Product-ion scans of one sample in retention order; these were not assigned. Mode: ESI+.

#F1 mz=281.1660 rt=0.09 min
65.041 1
84.080 2
93.035 1
98.973 1
121.029 3
122.032 2
123.031 5
127.088 2
149.023 53
150.026 76
151.027 100
152.917 1
153.079 1
198.087 1
205.086 4
206.087 8
207.091 20
239.148 3
281.164 32

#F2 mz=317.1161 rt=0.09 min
59.063 5
88.112 4
98.974 15
136.928 2
154.931 6
190.914 4
196.947 5
197.080 4
198.091 3
214.872 7
214.956 6
234.126 2
240.198 3
256.879 6
256.965 96
257.068 2
257.094 3
257.983 2
258.144 6
258.255 6
272.202 2
272.905 3
275.937 3
282.261 8
300.121 2
300.141 4
300.247 4
317.113 100

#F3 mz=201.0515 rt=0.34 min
80.974 13
84.043 2
98.984 100
100.041 3
127.014 61
141.059 1
155.084 2
156.075 2
173.022 1
201.050 53

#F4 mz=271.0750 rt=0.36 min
80.952 4
96.921 63
112.895 73
114.892 81
122.057 8
134.058 6
134.064 8
136.063 10
137.045 14
137.066 21
138.066 5
139.052 8
140.065 5
150.048 5
152.070 31
154.879 12
155.027 8
165.063 7
175.086 9
176.092 9
177.001 6
185.959 5
212.835 9
212.850 6
227.084 13
235.013 4
237.084 4
271.073 100

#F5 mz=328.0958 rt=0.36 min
96.921 22
112.896 21
114.893 13
116.069 3
118.887 3
134.020 4
134.060 4
136.047 7
150.054 20
176.007 26
187.958 4
191.986 11
192.013 6
193.983 4
195.980 32
196.018 8
209.991 3
212.836 18
244.960 7
245.954 4
246.023 3
246.773 4
254.851 5
269.986 6
270.828 3
291.924 23
310.111 7
328.100 100

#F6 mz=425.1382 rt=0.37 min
96.921 14
112.895 100
114.891 12
120.966 5
136.937 6
150.975 5
166.946 6
176.008 6
206.041 6
236.999 7
244.786 15
260.926 51
268.830 83
276.910 5
280.091 8
284.805 6
284.973 14
292.877 47
296.065 14
296.869 5
297.069 18
298.063 11
306.910 6
318.715 11
326.878 7
343.023 5
343.044 7
425.142 11

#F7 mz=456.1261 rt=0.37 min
112.895 61
114.891 29
136.938 17
165.967 27
176.006 23
191.982 57
193.990 100
195.979 12
201.934 62
210.012 18
241.993 14
275.999 18
291.975 62
292.877 17
297.948 13
315.818 11
315.970 13
321.890 11
322.715 12
323.878 21
324.714 17
327.876 13
355.986 23
357.866 34
357.996 97
373.966 30
374.009 13
381.955 12

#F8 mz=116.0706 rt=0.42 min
68.051 2
70.067 100
74.098 4
116.072 43

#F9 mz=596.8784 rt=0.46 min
136.939 27
138.940 14
176.873 16
195.977 12
218.941 19
220.936 18
222.991 8
234.910 17
236.914 9
300.953 8
316.922 38
317.117 9
318.919 42
319.095 21
334.895 9
341.142 8
400.895 7
414.901 8
416.892 17
425.143 21
498.861 12
498.907 52
498.988 26
514.867 11
536.830 12
552.873 11
560.819 10
596.871 100

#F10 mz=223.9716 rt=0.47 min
57.035 4
59.051 5
72.085 3
73.064 26
89.059 3
99.056 2
99.085 2
103.955 2
110.098 4
112.110 4
117.092 9
119.096 2
120.086 8
129.078 3
131.104 16
140.082 4
147.082 3
149.941 2
149.989 3
150.020 4
151.095 6
152.071 4
182.125 4
183.060 1
207.112 5
207.159 78
207.185 2
223.973 100

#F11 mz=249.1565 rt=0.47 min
107.084 1
119.086 1
146.024 1
150.977 1
166.949 17
175.124 1
178.172 1
189.015 1
203.046 3
207.987 1
213.080 1
249.156 100

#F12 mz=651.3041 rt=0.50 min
122.072 1
265.130 52
425.137 100
651.301 25

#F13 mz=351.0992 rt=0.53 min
104.994 1
129.106 1
136.938 1
186.992 1
195.973 1
252.919 2
253.109 1
253.140 1
268.123 1
268.995 1
269.107 2
269.180 2
291.075 1
293.091 1
333.155 2
333.185 2
351.100 100

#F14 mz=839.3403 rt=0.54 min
425.136 39
453.167 100
839.340 14

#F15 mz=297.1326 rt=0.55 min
59.064 2
69.035 2
77.041 1
79.055 1
105.069 7
107.086 3
111.044 1
121.099 2
123.089 2
129.057 2
133.065 100
137.101 1
149.022 47
150.027 43
151.075 5
160.904 1
180.136 2
196.138 2
205.084 7
206.088 14
222.991 3
261.217 1
279.114 5
279.131 4
279.190 2
279.222 2
279.236 5
280.162 19

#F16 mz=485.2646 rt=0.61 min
71.061 35
99.090 1
178.114 1
217.150 1
222.984 1
245.052 1
284.176 1
417.206 1
425.135 3
425.161 1
425.216 1
427.139 1
450.349 1
468.329 2
468.368 1
485.262 100

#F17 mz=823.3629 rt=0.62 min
409.161 30
437.193 100
453.169 6
823.364 41

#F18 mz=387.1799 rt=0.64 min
69.034 1
77.041 1
79.055 1
83.051 1
93.072 2
99.044 1
103.055 1
105.070 56
111.046 1
119.048 2
121.064 10
127.037 1
129.055 2
147.064 2
173.130 1
175.014 9
227.049 1
231.075 2
263.093 1
265.108 1
267.121 6
275.067 3
281.099 4
330.079 1
331.131 35
369.166 2
369.216 1
387.185 100

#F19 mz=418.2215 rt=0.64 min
88.110 3
107.081 2
108.092 2
116.056 2
119.049 3
119.085 46
120.089 45
121.091 12
122.094 3
133.066 3
135.077 7
136.082 6
137.083 2
147.067 3
284.150 2
297.122 3
383.144 3
383.206 4
383.242 2
383.285 2
387.174 5
400.316 3
401.170 3
401.211 3
401.225 2
401.282 5
401.351 5
418.221 100

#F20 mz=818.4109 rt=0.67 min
119.085 9
135.081 3
267.122 1
281.139 5
331.129 2
387.186 35
397.195 1
404.209 14
415.211 100
432.236 57
454.182 1
801.421 1
818.418 50

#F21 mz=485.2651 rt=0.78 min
69.046 3
71.061 100
88.113 4
119.084 2
230.253 2
284.183 5
325.093 5
387.203 2
417.229 4
425.153 4
450.343 4
468.367 3

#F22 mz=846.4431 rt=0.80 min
119.085 9
135.080 2
281.138 6
295.117 1
397.201 1
415.211 100
432.238 26
846.444 17

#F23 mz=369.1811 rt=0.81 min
83.050 10
129.067 1
175.016 7
227.044 4
257.060 11
283.106 2
309.185 1
310.170 1
312.144 2
313.121 100
328.205 1
351.317 1
352.276 4
369.183 85

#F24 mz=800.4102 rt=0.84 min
119.085 8
135.078 3
281.141 5
295.118 2
313.121 12
369.183 51
385.269 1
386.122 1
386.212 28
397.199 1
415.211 100
432.240 26
438.208 1
449.141 1
453.156 1
800.416 41

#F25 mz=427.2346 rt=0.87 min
59.063 23
344.988 1
410.319 3
427.236 100

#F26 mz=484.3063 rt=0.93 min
88.078 1
88.112 30
89.061 1
100.111 1
133.082 1
157.158 1
177.110 1
201.185 1
245.211 2
283.173 1
312.258 1
391.318 1
397.202 1
416.212 1
467.153 1
467.357 7
484.304 100

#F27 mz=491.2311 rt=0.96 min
59.062 15
135.082 1
145.046 1
308.095 1
351.130 1
357.151 1
409.173 1
414.212 2
430.950 1
432.216 1
450.117 2
450.211 1
456.353 1
474.131 1
489.720 2
491.233 100

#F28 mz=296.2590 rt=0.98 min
121.028 3
149.023 100
205.085 20
279.159 22
279.229 1
296.256 9

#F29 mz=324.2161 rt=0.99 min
88.112 3
101.105 1
105.033 1
115.074 1
127.079 1
149.023 56
155.077 2
181.062 3
195.063 5
205.087 36
223.108 5
240.128 1
241.163 2
261.230 3
266.206 3
279.086 7
279.106 5
279.156 47
282.181 9
282.934 2
289.160 4
289.167 1
289.211 1
307.191 1
307.217 2
307.270 1
324.214 100

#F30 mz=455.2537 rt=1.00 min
59.063 17
119.085 1
135.076 1
239.150 1
335.187 2
366.320 1
373.127 1
402.344 1
406.655 1
414.260 1
438.354 1
453.721 2
455.249 100

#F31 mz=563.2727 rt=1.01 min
59.063 8
129.102 1
285.167 3
429.225 1
561.561 1
563.269 100

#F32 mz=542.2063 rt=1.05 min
71.087 1
89.059 2
128.121 1
133.085 2
157.155 2
184.070 3
184.085 1
201.183 2
230.249 3
245.216 2
274.274 2
275.281 1
327.206 5
333.262 3
337.027 8
391.302 1
413.030 1
413.059 14
449.327 1
469.117 53
469.152 2
482.176 1
501.169 1
525.138 3
525.181 100
525.394 8
525.419 1
542.200 13

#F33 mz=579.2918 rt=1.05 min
59.063 1
301.065 1
301.141 100
313.323 6
519.152 2
562.375 1
562.397 2
579.295 36

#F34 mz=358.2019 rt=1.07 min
59.062 5
95.082 2
98.978 5
122.028 3
137.093 4
149.022 6
165.070 3
166.075 2
167.084 2
173.133 7
205.086 4
214.953 3
215.022 2
247.238 3
256.965 65
265.073 3
281.253 2
295.248 3
298.942 2
300.291 7
313.140 22
313.211 2
317.017 7
341.096 100
341.167 2
341.193 8
341.287 2
358.204 55

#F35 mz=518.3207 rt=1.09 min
69.038 1
88.111 1
109.099 1
119.087 6
125.002 1
133.081 1
135.082 3
159.066 1
184.072 31
367.201 1
397.186 2
415.216 14
421.347 9
427.214 1
438.385 4
445.147 1
455.265 2
458.183 1
477.152 1
483.346 1
501.220 11
501.260 1
501.276 5
501.297 4
518.324 100

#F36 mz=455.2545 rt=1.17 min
59.063 35
59.087 1
119.086 1
337.208 1
384.318 2
411.141 1
438.354 1
455.253 100

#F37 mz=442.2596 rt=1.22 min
59.062 6
88.114 8
90.062 1
107.090 2
111.039 1
117.068 2
119.084 14
133.066 4
133.079 2
135.084 7
149.086 1
157.100 2
163.121 1
171.113 3
173.098 2
194.092 1
207.102 8
263.125 26
268.972 2
301.134 4
329.016 3
329.028 2
379.971 1
397.201 100
397.236 2
401.941 2
425.337 10
442.257 54

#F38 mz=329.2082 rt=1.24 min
59.061 1
88.111 1
98.983 10
160.120 1
174.100 1
174.988 4
176.988 3
176.997 1
193.109 1
250.996 3
251.012 1
252.985 3
253.006 1
255.149 1
268.260 13
293.286 1
294.214 2
294.255 2
310.985 2
312.233 3
329.207 100

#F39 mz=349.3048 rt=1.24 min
59.063 64
71.064 6
117.080 1
120.996 2
123.086 5
127.088 3
136.070 6
137.058 6
149.024 4
184.078 3
228.919 2
247.134 1
266.067 2
271.947 2
289.020 1
289.193 7
290.142 1
290.161 1
293.098 2
296.905 4
313.337 5
314.258 6
331.220 4
331.957 8
332.291 8
349.303 100

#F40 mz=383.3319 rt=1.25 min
83.084 1
84.082 1
88.109 1
107.049 2
131.083 1
133.063 4
135.118 1
145.102 1
151.071 1
159.119 1
184.071 2
187.107 1
187.156 1
231.095 1
243.166 1
249.110 3
249.122 2
271.151 3
301.138 36
319.295 1
322.987 1
338.985 1
341.180 1
365.328 3
366.210 2
366.257 1
366.335 1
383.332 100

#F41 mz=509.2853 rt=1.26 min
184.073 5
185.077 1
269.201 1
393.091 1
449.169 1
449.200 1
492.222 1
507.669 1
509.285 100

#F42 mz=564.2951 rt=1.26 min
111.041 3
119.086 10
133.063 32
263.121 2
267.139 2
268.249 2
279.122 29
279.153 1
286.142 2
286.189 2
375.284 2
395.176 1
413.195 100
423.301 3
461.221 2
503.167 2
503.186 1
529.325 2
529.408 2
547.223 2
547.257 20
547.279 19
547.344 5
564.288 62

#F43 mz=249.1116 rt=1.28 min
69.037 4
77.041 2
79.059 6
91.052 4
100.020 2
105.070 9
107.088 4
130.081 2
133.063 100
143.082 3
151.073 4
166.128 3
166.137 4
207.122 3
231.101 4
234.135 3
249.114 39

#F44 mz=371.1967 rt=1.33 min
59.062 14
81.074 1
83.052 2
95.085 1
102.127 1
111.040 1
129.058 3
157.106 1
159.019 10
179.108 1
214.181 1
215.083 6
229.197 1
241.176 1
259.192 2
266.992 1
318.285 3
336.266 1
336.303 5
353.327 4
371.199 100

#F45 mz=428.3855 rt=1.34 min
59.061 100
88.113 45
91.053 4
102.123 8
102.132 2
119.081 12
120.091 2
133.061 10
249.112 54
263.125 21
305.953 15
383.318 8
387.171 8
392.313 25
410.284 9
410.346 13
411.234 17
411.300 9

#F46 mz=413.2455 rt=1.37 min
59.063 100
88.112 13
105.068 8
133.065 54
135.081 9
181.092 11
183.111 4
195.132 11
279.124 18
292.980 18
293.173 41
301.135 30
301.157 5
350.953 15
353.126 20
395.270 21
395.301 11

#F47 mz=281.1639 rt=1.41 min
57.073 2
84.081 1
121.029 3
122.029 4
123.035 2
127.087 2
149.023 54
150.025 78
151.027 100
202.047 1
203.055 2
205.082 2
205.095 1
206.087 9
207.092 20
236.860 1
248.992 1
281.163 34

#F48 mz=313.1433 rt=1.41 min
59.060 3
84.084 2
91.054 75
102.096 2
115.052 1
117.069 3
121.021 4
123.048 1
137.134 1
149.021 100
170.041 1
171.160 2
181.076 2
183.105 2
193.104 3
195.114 2
205.086 35
212.067 2
222.118 1
239.067 8
257.237 1
268.268 4
278.212 4
295.136 9
296.181 10
296.207 2

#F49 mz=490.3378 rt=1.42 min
59.063 7
88.113 100
102.126 5
105.075 12
106.069 2
119.088 3
120.054 6
120.091 1
201.162 3
212.138 7
250.111 7
303.150 4
349.273 64
349.302 6
358.291 2
408.372 9
431.182 18
455.326 5
472.279 2
473.272 12
473.283 7
473.353 2

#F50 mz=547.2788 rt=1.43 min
59.063 7
85.102 1
89.060 2
117.067 1
119.084 5
133.085 3
165.087 2
177.110 3
184.072 13
185.070 1
209.113 1
247.207 3
248.203 1
248.214 1
279.125 1
292.236 5
383.149 3
403.225 3
404.231 2
404.241 2
413.184 3
487.202 1
503.018 1
529.372 5
530.237 1
530.379 32
530.419 2
547.278 100

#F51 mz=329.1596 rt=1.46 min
59.063 15
98.984 100
102.089 9
129.018 19
155.093 8
161.105 11
171.079 15
174.991 80
176.989 20
184.116 9
187.108 51
193.125 9
199.101 13
199.153 6
213.131 20
217.038 7
250.998 30
252.991 28
253.006 31
262.986 11
269.176 26
270.157 11
311.218 12
311.291 16
312.215 28
312.266 20
312.291 8
329.159 38

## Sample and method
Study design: Huh-7 (HuH-7 Lok) hepatoma cells with stable overexpression or shRNA knockdown of NAFLD-associated genes (GCKR, PPP1R3B, TM6SF2) were lipid-starved and loaded with oleic acid. Untargeted lipidomics compares each modified line with its vector or non-targeting control.
Method: positive mode QTOF lipidomics
Run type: pooled QC
Data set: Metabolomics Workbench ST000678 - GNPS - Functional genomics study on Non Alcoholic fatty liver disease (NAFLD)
